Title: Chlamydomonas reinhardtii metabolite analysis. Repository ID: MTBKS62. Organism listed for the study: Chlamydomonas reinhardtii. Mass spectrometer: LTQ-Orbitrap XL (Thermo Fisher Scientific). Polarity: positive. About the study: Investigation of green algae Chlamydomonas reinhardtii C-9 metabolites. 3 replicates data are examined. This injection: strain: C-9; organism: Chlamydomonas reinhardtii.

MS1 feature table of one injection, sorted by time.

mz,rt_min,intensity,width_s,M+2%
810.365,36.15,5.0e4,16,-
491.591,36.15,3.4e4,30,-
605.318,36.15,3.3e4,16,-
811.481,36.15,3.2e4,73,-
609.304,36.19,8.1e4,32,-
307.992,36.19,4.4e4,52,-
881.381,36.23,4.5e4,25,-
310.005,36.27,7.5e4,32,-
312.004,36.27,5.6e4,102,-
582.799,36.27,4.4e4,34,-
1004.946,36.30,5.7e4,22,-
594.295,36.30,3.1e4,35,-
810.855,36.38,4.4e4,30,-
1124.636,36.53,4.0e4,44,-
609.326,36.57,3.4e4,126,-
810.458,36.60,9.2e4,32,-
498.248,36.60,8.8e4,9,-
737.384,36.60,3.5e4,51,-
308.998,36.60,3.4e4,66,-
535.605,36.64,1.6e5,57,-
309.989,36.64,6.3e4,66,-
307.992,36.64,6.1e4,84,-
1621.494,36.64,4.8e4,18,-
608.273,36.64,4.0e4,64,-
491.256,36.64,3.9e4,13,-
456.239,36.64,3.6e4,20,-
484.251,36.64,3.4e4,18,-
810.946,36.68,1.5e5,100,-
309.991,36.68,1.0e5,36,-
811.391,36.68,9.0e4,15,-
308.007,36.68,8.7e4,29,-
1123.729,36.68,5.9e4,34,-
610.268,36.68,5.7e4,22,-
235.185,36.68,4.8e4,82,-
424.684,36.68,4.4e4,36,-
494.574,36.68,3.6e4,9,-
679.817,36.68,3.5e4,22,-
583.633,36.68,3.4e4,109,-
1127.548,36.68,3.3e4,40,-
548.610,36.75,1.1e5,14,-
810.872,36.79,7.4e4,16,-
810.465,36.83,6.0e4,11,-
475.235,36.87,3.3e4,7,-
627.348,36.94,3.7e4,77,-
307.992,36.98,6.2e4,66,-
609.235,36.98,3.3e4,18,-
609.253,37.02,5.0e4,32,-
811.374,37.02,4.8e4,32,-
310.007,37.17,6.2e4,14,-
466.545,37.21,5.3e4,11,-
1290.972,37.25,4.0e4,15,-
1124.621,37.33,3.5e4,121,-
377.041,37.40,1.8e5,14,-
810.324,37.44,3.2e4,61,-
608.272,37.48,3.8e4,35,-
491.591,37.52,3.5e4,34,-
626.344,37.55,1.6e5,61,-
497.746,37.55,1.6e5,138,-
533.265,37.55,1.6e5,25,-
736.381,37.55,1.5e5,45,-
810.376,37.55,1.5e5,27,-
1119.727,37.55,9.6e4,36,-
555.307,37.55,8.0e4,82,-
1004.445,37.55,7.9e4,21,-
1117.614,37.55,7.9e4,39,-
483.749,37.55,7.0e4,25,-
1911.605,37.55,4.8e4,29,-
742.698,37.55,4.8e4,25,-
406.715,37.55,4.3e4,27,-
826.911,37.55,4.1e4,32,-
308.998,37.55,4.0e4,27,-
1204.247,37.55,3.9e4,45,-
420.690,37.55,3.8e4,36,-
567.587,37.55,3.8e4,77,-
1119.116,37.55,3.5e4,34,-
1144.031,37.55,3.5e4,16,-
810.664,37.55,3.4e4,14,-
931.885,37.55,3.3e4,47,-
680.348,37.55,3.2e4,52,-
609.303,37.63,8.7e4,93,-
310.004,37.63,8.2e4,24,-
308.009,37.63,6.5e4,23,-
1123.738,37.63,5.0e4,70,-
235.186,37.63,4.0e4,88,-
609.259,37.67,7.9e4,43,-
310.006,37.67,6.9e4,54,-
810.466,37.67,5.0e4,30,-
1124.636,37.67,4.1e4,27,-
802.401,37.67,3.4e4,25,-
813.426,37.67,3.3e4,27,-
415.950,37.71,6.1e4,97,-
554.926,37.71,3.3e4,45,-
808.406,37.78,7.6e4,154,-
1127.690,37.93,1.6e5,42,-
1006.952,37.93,7.2e4,9,-
309.989,37.93,6.6e4,92,-
554.598,37.93,6.5e4,13,-
1447.113,37.93,6.0e4,38,-
1123.618,37.93,5.2e4,31,-
1220.564,37.93,5.0e4,9,-
817.422,37.93,4.5e4,13,-
412.204,37.93,4.2e4,22,-
1215.620,37.93,3.9e4,13,-
198.759,37.93,3.7e4,20,-
810.310,37.93,3.7e4,56,-
1665.900,37.93,3.7e4,56,-
270.951,37.93,3.6e4,41,-
851.886,37.93,3.6e4,39,-
560.585,37.93,3.5e4,9,-
984.312,37.93,3.5e4,20,-
921.160,37.93,3.4e4,64,-
1197.590,37.93,3.4e4,49,-
1291.638,37.93,3.4e4,11,-
377.041,38.16,2.1e5,36,-
551.853,38.16,1.5e5,11,-
1911.605,38.16,1.3e5,13,-
1912.104,38.16,1.2e5,13,-
563.339,38.16,9.3e4,72,-
307.992,38.16,8.2e4,60,-
609.327,38.16,3.9e4,41,-
608.267,38.16,3.4e4,22,-
529.261,38.16,3.4e4,34,-
623.260,38.16,3.3e4,27,-
811.353,38.16,3.3e4,59,-
802.902,38.19,6.0e4,11,-
743.032,38.19,5.2e4,16,-
920.158,38.19,4.5e4,18,-
404.706,38.23,8.7e4,82,-
310.006,38.23,7.4e4,20,-
920.826,38.23,6.1e4,16,-
309.992,38.23,5.5e4,22,-
810.473,38.23,5.3e4,29,-
1283.310,38.23,5.2e4,18,-
1283.644,38.23,5.2e4,7,-
564.292,38.23,4.8e4,20,-
1642.805,38.23,4.6e4,11,-
878.878,38.23,4.2e4,20,-
456.879,38.23,4.1e4,22,-
572.579,38.23,4.0e4,31,-
609.313,38.23,3.8e4,54,-
610.268,38.23,3.8e4,13,-
466.880,38.23,3.7e4,11,-
1283.978,38.23,3.6e4,16,-
1449.119,38.23,3.3e4,84,-
810.386,38.27,9.3e4,18,-
810.464,38.27,7.1e4,40,-
312.004,38.27,4.6e4,59,-
810.342,38.38,5.2e4,88,-
498.913,38.49,3.8e4,16,-
609.257,38.53,8.3e4,66,-
460.885,38.53,7.8e4,9,-
1141.658,38.53,5.3e4,36,-
608.274,38.53,5.2e4,16,-
920.826,38.53,4.9e4,14,-
1430.182,38.53,4.5e4,18,-
613.321,38.53,3.6e4,19,-
810.511,38.53,3.5e4,25,-
563.339,38.57,6.9e4,14,-
1003.944,38.57,6.5e4,12,-
535.939,38.57,6.1e4,14,-
810.364,38.57,6.0e4,16,-
810.520,38.57,3.8e4,23,-
810.323,38.57,3.4e4,28,-
810.295,38.65,3.2e4,35,-
810.943,38.76,1.5e5,70,-
810.880,38.76,1.3e5,89,-
307.992,38.76,5.8e4,58,-
819.902,38.76,4.9e4,51,-
1123.622,38.76,4.7e4,39,-
810.499,38.76,3.6e4,18,-
416.200,38.76,3.2e4,25,-
811.366,38.80,3.4e4,25,-
1120.534,38.80,3.4e4,32,-
310.006,38.92,9.9e4,14,-
609.306,38.92,9.4e4,44,-
1911.604,38.92,5.4e4,14,-
1124.636,38.92,4.4e4,97,-
870.889,38.92,3.7e4,28,-
308.998,38.92,3.6e4,37,-
810.960,38.99,1.1e5,55,-
810.363,38.99,7.4e4,16,-
810.993,38.99,6.8e4,40,-
575.250,38.99,4.7e4,9,-
1291.304,38.99,4.4e4,12,-
555.935,38.99,3.5e4,21,-
864.864,38.99,3.3e4,23,-
820.653,39.03,4.9e4,21,-
567.587,39.14,4.2e4,14,-
549.605,39.14,3.6e4,14,-
595.265,39.14,3.4e4,56,-
609.298,39.22,5.6e4,19,-
810.440,39.30,1.9e5,33,-
810.483,39.30,5.9e4,123,-
235.184,39.30,4.5e4,58,-
310.005,39.34,9.0e4,32,-
811.388,39.34,8.0e4,61,-
308.009,39.34,6.4e4,102,-
810.336,39.34,5.9e4,65,-
309.991,39.34,5.7e4,38,-
875.949,39.34,3.8e4,10,-
